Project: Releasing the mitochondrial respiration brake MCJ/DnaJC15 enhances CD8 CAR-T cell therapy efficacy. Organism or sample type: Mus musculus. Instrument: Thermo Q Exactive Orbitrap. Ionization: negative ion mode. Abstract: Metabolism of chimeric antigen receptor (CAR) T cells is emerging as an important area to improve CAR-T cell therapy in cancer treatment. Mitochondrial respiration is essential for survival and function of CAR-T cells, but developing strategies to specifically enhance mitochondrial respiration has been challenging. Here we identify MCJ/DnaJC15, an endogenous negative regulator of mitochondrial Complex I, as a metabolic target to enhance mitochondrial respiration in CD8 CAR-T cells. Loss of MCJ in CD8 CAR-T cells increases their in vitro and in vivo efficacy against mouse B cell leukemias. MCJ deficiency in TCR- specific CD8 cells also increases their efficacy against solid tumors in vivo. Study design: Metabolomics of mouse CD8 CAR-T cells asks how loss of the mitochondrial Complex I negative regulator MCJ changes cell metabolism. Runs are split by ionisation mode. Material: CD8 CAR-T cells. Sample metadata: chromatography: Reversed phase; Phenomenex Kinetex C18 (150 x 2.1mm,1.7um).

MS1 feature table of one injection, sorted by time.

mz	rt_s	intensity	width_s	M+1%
817.502	149	7.3e4	2	-
341.167	149	5.8e4	5	-
431.320	149	8.0e4	1	-
368.193	149	7.0e4	3	-
124.052	150	5.9e4	2	-
473.367	150	5.0e4	3	-
255.229	150	4.9e4	4	-
200.174	150	4.2e5	3	-
531.473	150	1.6e5	3	-
333.220	150	1.1e5	6	-
369.268	150	1.1e5	3	-
417.172	150	7.7e4	2	-
185.118	150	1.0e5	7	-
173.118	150	9.2e4	33	-
142.020	150	6.9e4	14	-
802.561	150	6.7e4	4	-
394.299	150	5.7e4	2	-
399.275	150	5.6e5	4	29
298.247	150	1.7e5	5	-
395.239	150	8.4e4	2	-
419.244	150	7.8e4	2	-
381.195	150	5.9e4	4	-
495.317	150	5.7e4	2	-
202.082	150	5.5e4	1	-
243.160	150	5.2e4	3	-
134.897	150	5.2e4	4	-
99.926	151	2.0e5	19	-
212.999	151	8.5e4	8	-
365.250	151	8.4e4	5	-
213.015	151	6.9e4	4	-
405.286	151	6.7e4	3	-
265.144	151	6.0e4	7	-
228.991	151	5.4e4	4	-
111.009	151	1.2e5	30	-
155.002	151	9.2e4	41	-
538.377	151	1.0e5	4	-
143.035	151	8.3e4	28	-
872.566	151	7.9e4	4	-
273.098	151	7.7e4	7	-
241.145	151	6.2e4	4	-
321.211	151	5.4e4	7	-
375.278	151	1.6e5	10	-
135.042	151	1.2e5	4	-
515.282	151	1.0e5	9	-
461.291	151	1.0e5	2	-
145.087	151	8.1e4	3	-
231.087	151	7.6e4	4	-
501.398	151	7.4e4	11	-
164.035	151	6.4e4	3	-
749.538	151	6.2e4	2	-
200.002	151	5.5e4	1	-
248.973	151	5.4e4	2	-
103.040	152	2.0e5	41	-
730.574	152	1.6e5	3	-
729.625	152	9.9e4	10	-
226.189	152	8.2e4	3	-
748.526	152	7.9e4	9	-
754.503	152	6.7e4	4	-
417.322	152	6.2e4	4	-
305.192	152	5.9e4	5	-
136.893	152	4.9e4	6	-
325.275	152	4.9e4	2	-
269.212	152	4.4e5	3	21
629.497	152	2.6e5	2	29
178.067	152	2.4e5	8	-
435.252	152	1.9e5	3	32
124.007	152	1.2e5	13	-
207.106	152	1.1e5	15	-
213.113	152	5.5e4	2	-
129.056	152	2.7e5	40	-
299.202	152	2.6e5	2	-
555.481	152	2.4e5	2	28
93.824	152	7.0e4	3	-
267.144	152	6.7e4	5	-
213.077	152	5.5e4	2	-
146.035	152	5.5e4	2	-
487.419	152	5.1e4	2	-
257.176	153	5.2e5	3	17
225.186	153	3.8e5	3	-
339.236	153	9.2e4	5	-
785.670	153	9.1e4	24	-
207.012	153	8.0e4	44	-
818.591	153	6.6e4	4	-
163.040	153	6.5e4	5	-
86.000	153	6.3e4	2	-
864.560	153	5.4e4	4	-
369.301	153	4.5e5	3	20
729.571	153	3.0e5	4	-
305.216	153	1.5e5	11	-
564.344	153	1.4e5	2	-
129.019	153	1.3e5	32	-
429.286	153	1.0e5	3	-
242.176	153	8.5e4	31	-
515.235	153	6.7e4	7	-
471.264	153	6.3e4	2	-
446.242	153	6.1e4	3	-
409.291	153	5.6e4	2	-
742.539	153	4.9e4	2	-
236.096	153	1.6e5	62	-
110.976	153	1.1e5	6	-
369.268	153	8.5e4	3	-
229.145	153	8.2e4	3	-
181.051	153	6.1e4	8	-
357.247	153	5.5e4	4	-
158.082	153	4.9e4	3	-
168.989	153	9.8e4	14	-
215.051	153	7.8e4	4	-
153.869	153	6.8e4	3	-
680.477	153	5.8e4	8	-
442.266	154	7.6e4	7	-
821.647	154	7.0e4	5	-
873.667	154	6.8e4	3	-
155.035	154	6.1e4	6	-
97.066	154	6.0e4	4	-
390.294	154	5.8e4	2	-
326.188	154	3.6e5	76	-
234.976	154	1.3e5	3	-
431.320	154	7.5e4	2	-
174.887	154	7.4e4	5	-
95.976	154	6.8e4	3	-
497.093	154	6.6e4	2	-
412.172	154	6.5e4	3	-
276.054	154	6.4e4	2	-
495.317	154	5.5e4	2	-
569.282	154	4.8e4	2	-
271.228	154	4.9e5	5	-
474.388	154	1.9e5	19	-
426.188	154	1.6e5	3	-
114.020	154	1.1e5	11	-
84.009	154	8.7e4	5	-
299.149	154	8.2e4	8	-
227.093	154	7.7e4	2	-
213.015	154	6.1e4	2	-
202.082	154	5.2e4	4	-
389.287	155	1.7e5	1	-
461.349	155	8.0e4	17	-
812.538	155	6.9e4	4	-
679.547	155	6.9e4	4	-
269.249	155	5.7e4	3	-
397.333	155	5.3e4	2	-
66.010	155	1.2e5	5	-
171.066	155	9.1e4	11	-
239.129	155	5.3e4	3	-
487.419	155	8.7e4	4	-
102.957	155	4.9e4	2	-
535.413	155	2.6e5	6	-
185.075	155	2.4e5	8	-
375.309	155	1.6e5	6	-
389.288	155	1.6e5	5	-
272.231	155	1.3e5	3	-
521.387	155	9.9e4	8	-
433.260	155	8.3e4	4	-
297.280	155	6.9e4	6	-
93.824	155	6.4e4	3	-
276.058	155	6.1e4	3	-
91.317	155	5.2e4	24	-
355.195	155	5.2e4	2	-
168.030	155	4.8e4	3	-
83.025	156	6.0e5	2	-
180.034	156	3.2e5	26	-
594.376	156	2.0e5	47	-
179.035	156	1.0e5	18	-
413.291	156	8.4e4	1	-
183.103	156	7.7e4	12	-
167.071	156	7.3e4	4	-
277.145	156	7.2e4	8	-
159.103	156	7.0e4	3	-
99.045	156	6.5e4	4	-
437.291	156	1.7e5	3	47
421.299	156	7.3e4	9	-
378.302	156	7.0e4	4	-
79.957	156	6.3e4	6	-
344.170	156	6.3e4	3	-
872.566	156	5.7e4	9	-
568.353	156	5.3e4	2	-
202.076	156	5.0e4	2	-
413.246	156	1.2e5	3	-
492.346	156	8.0e4	2	-
341.270	156	7.1e4	9	-
367.254	156	6.5e4	8	-
325.178	156	5.3e4	6	-
215.033	156	5.2e4	4	-
221.118	156	4.9e4	4	-
153.092	156	4.9e4	4	-
543.482	157	3.9e5	5	46
375.268	157	9.3e4	2	-
538.377	157	7.1e4	4	-
309.174	157	1.3e5	5	-
390.329	157	9.9e4	3	-
341.196	157	9.5e4	24	-
817.502	157	9.5e4	10	-
196.025	157	5.8e4	3	-
132.868	157	5.5e4	5	-
73.029	157	5.3e4	3	-
339.290	157	4.2e5	3	29
426.187	157	1.0e5	3	-
545.406	157	8.8e4	5	-
373.297	157	7.8e4	8	-
684.477	157	6.9e4	4	-
821.647	157	6.3e4	2	-
569.282	157	6.1e4	2	-
459.351	157	1.1e5	17	-
389.343	157	8.0e4	1	-
202.970	157	7.2e4	6	-
443.301	157	6.5e4	2	-
283.068	157	6.3e4	11	-
203.092	157	5.7e4	3	-
279.164	157	5.2e4	3	-
217.072	157	4.9e4	3	-
687.578	158	9.1e4	20	-
145.087	158	7.3e4	11	-
321.174	158	6.1e4	3	-
818.591	158	5.7e4	1	-
516.391	158	1.5e5	23	-
161.046	158	8.2e4	8	-
372.294	158	2.9e5	24	-
383.317	158	1.5e5	3	-
393.313	158	1.2e5	2	-
292.203	158	9.2e4	26	-
131.035	158	8.4e4	13	-
441.304	158	8.4e4	20	-
431.320	158	8.1e4	8	-
367.358	158	6.1e4	3	-
343.177	158	5.5e4	8	-
597.368	158	5.4e4	2	-
95.976	158	5.2e4	4	-
389.263	158	5.2e4	4	-
399.098	158	4.8e4	4	-
185.046	158	4.8e4	2	-
155.035	158	4.8e4	3	-
127.948	158	8.8e4	38	-
72.017	158	7.4e4	6	-
387.275	158	6.5e4	4	-
276.054	158	6.0e4	7	-
202.082	158	4.8e4	4	-
369.268	159	9.3e4	2	-
97.066	159	8.7e4	2	-
487.419	159	7.8e4	2	-
249.153	159	7.6e4	31	-
488.271	159	5.3e4	3	-
366.217	159	9.5e4	4	-
390.330	159	8.0e4	3	-
240.205	159	4.8e4	3	-
398.258	159	6.1e4	7	-
82.041	159	5.9e4	6	-
641.573	159	5.5e4	2	-
209.118	160	6.1e4	5	-
229.108	160	5.5e4	4	-
239.067	160	5.0e4	3	-
283.228	160	6.9e4	4	-
79.957	160	6.2e4	3	-
215.165	160	4.9e4	4	-
321.211	160	4.9e4	4	-
219.087	160	4.8e4	1	-
445.371	160	7.2e4	13	-
315.181	160	4.9e4	2	-
327.233	161	2.3e5	3	-
569.497	161	1.2e5	4	35
451.325	161	1.0e5	18	-
445.336	161	8.8e4	12	-
93.824	161	6.6e4	15	-
273.134	161	6.3e4	9	-
311.259	161	5.3e4	1	-
417.305	161	5.3e4	3	-
241.217	161	4.3e5	4	26
239.202	161	2.2e5	5	-
571.513	161	1.7e5	4	45
294.135	161	1.1e5	3	-
426.188	161	9.6e4	4	-
99.045	161	9.4e4	4	-
618.484	161	8.9e4	15	-
371.138	161	7.3e4	13	-
151.040	161	7.1e4	6	-
229.145	161	5.9e4	5	-
269.249	161	5.6e4	4	-
271.119	161	4.8e4	2	-
517.394	161	4.8e4	2	-
79.957	161	7.0e4	6	-
223.098	161	6.7e4	8	-
424.273	161	6.0e4	9	-
178.569	161	5.2e4	3	-
521.387	161	9.1e4	3	-
389.340	161	7.2e4	3	-
261.985	161	6.9e4	11	-
273.098	161	5.6e4	4	-
124.052	161	5.1e4	5	-
383.175	161	5.0e4	5	-
248.582	162	3.1e5	25	-
143.991	162	8.6e4	10	-
512.290	162	7.7e4	6	-
116.035	162	7.3e4	13	-
153.869	162	7.1e4	5	-
158.082	162	6.9e4	3	-
538.377	162	6.9e4	8	-
837.547	162	6.7e4	12	-
378.301	162	6.2e4	4	-
227.093	162	5.9e4	8	-
213.015	162	5.8e4	4	-
165.019	162	4.6e5	32	-
369.268	162	1.3e5	3	-
103.004	162	9.9e4	11	-
241.108	162	9.4e4	7	-
163.040	162	8.0e4	11	-
390.295	162	7.2e4	2	-
169.051	162	6.6e4	6	-
726.544	162	6.1e4	3	-
487.419	162	5.6e4	9	-
159.030	162	5.0e4	1	-
217.108	162	4.9e4	5	-
255.088	162	1.5e5	11	-
167.071	162	7.8e4	2	-
595.370	162	6.6e4	2	-
231.087	162	5.8e4	8	-
327.254	162	5.6e4	3	-
817.580	162	5.3e4	6	-
159.942	162	5.1e4	9	-
168.030	162	5.0e4	3	-
754.502	162	4.8e4	5	-
340.203	163	2.7e5	2	-
536.406	163	1.3e5	4	-
864.561	163	7.1e4	15	-
155.071	163	6.3e4	8	-
181.051	163	6.3e4	11	-
761.580	163	6.1e4	7	-
366.166	163	5.8e4	3	-
257.139	163	5.6e4	10	-
389.265	163	5.5e4	3	-
192.083	163	1.6e5	3	-
564.536	163	1.2e5	4	-
353.306	163	9.9e4	3	-
419.320	163	8.6e4	23	-
375.281	163	8.3e4	3	-
821.647	163	7.3e4	7	-
409.291	163	7.2e4	11	-
199.098	163	7.1e4	12	-
534.354	163	6.4e4	3	-
99.045	163	6.2e4	6	-
389.349	163	6.1e4	7	-
545.406	163	6.0e4	7	-
818.592	163	5.5e4	6	-
193.087	163	4.9e4	3	-
155.866	163	4.8e4	3	-
142.981	163	4.8e4	2	-
201.113	163	8.4e4	32	-
135.043	163	7.0e4	7	-
675.520	163	6.7e4	3	-
311.162	163	5.7e4	2	-
417.268	163	5.5e4	8	-
180.033	163	2.7e5	1	-
118.970	163	4.8e4	7	-
80.975	164	6.8e4	9	-
417.322	164	5.2e4	5	-
119.035	164	5.0e4	4	-
83.025	164	2.8e5	2	-
475.382	164	7.3e4	3	-
313.079	164	6.4e4	13	-
126.965	164	4.4e5	21	-
143.071	164	1.3e5	15	-
285.244	164	6.2e4	6	-
593.373	164	5.7e5	49	-
114.949	164	9.6e4	5	-
306.135	164	7.5e4	2	-
704.568	164	6.7e4	2	-
454.274	164	6.7e4	6	-
84.009	164	5.4e4	4	-
117.933	165	7.9e4	15	-
141.019	165	7.1e4	4	-
239.067	165	5.5e4	2	-
389.279	165	5.4e4	1	-
538.387	165	5.0e4	3	-
112.986	165	5.8e5	2	-
97.981	165	9.7e4	6	-
780.518	165	8.4e4	15	-
342.173	165	7.4e4	5	-
103.004	165	5.4e4	4	-
701.536	165	4.9e4	8	-
279.164	165	7.0e4	8	-
389.345	165	6.7e4	2	-
229.108	165	6.3e4	4	-
139.040	165	5.7e4	6	-
321.211	165	5.5e4	4	-
196.025	165	5.5e4	4	-
251.060	165	5.2e4	4	-
303.233	166	5.0e5	3	26
309.205	166	1.6e5	4	-
277.145	166	7.6e4	4	-
86.000	166	7.6e4	9	-
295.189	166	6.9e4	2	-
390.295	166	6.5e4	2	-
378.302	166	6.3e4	6	-
209.118	166	5.4e4	5	-
347.094	166	4.9e4	5	-
473.306	166	3.0e5	3	-
185.028	166	1.6e5	11	-
633.529	166	1.1e5	3	50
390.330	166	9.0e4	5	-
199.170	166	6.8e4	15	-
162.914	166	6.7e4	4	-
551.378	166	6.2e4	7	-
310.208	166	6.0e4	3	-
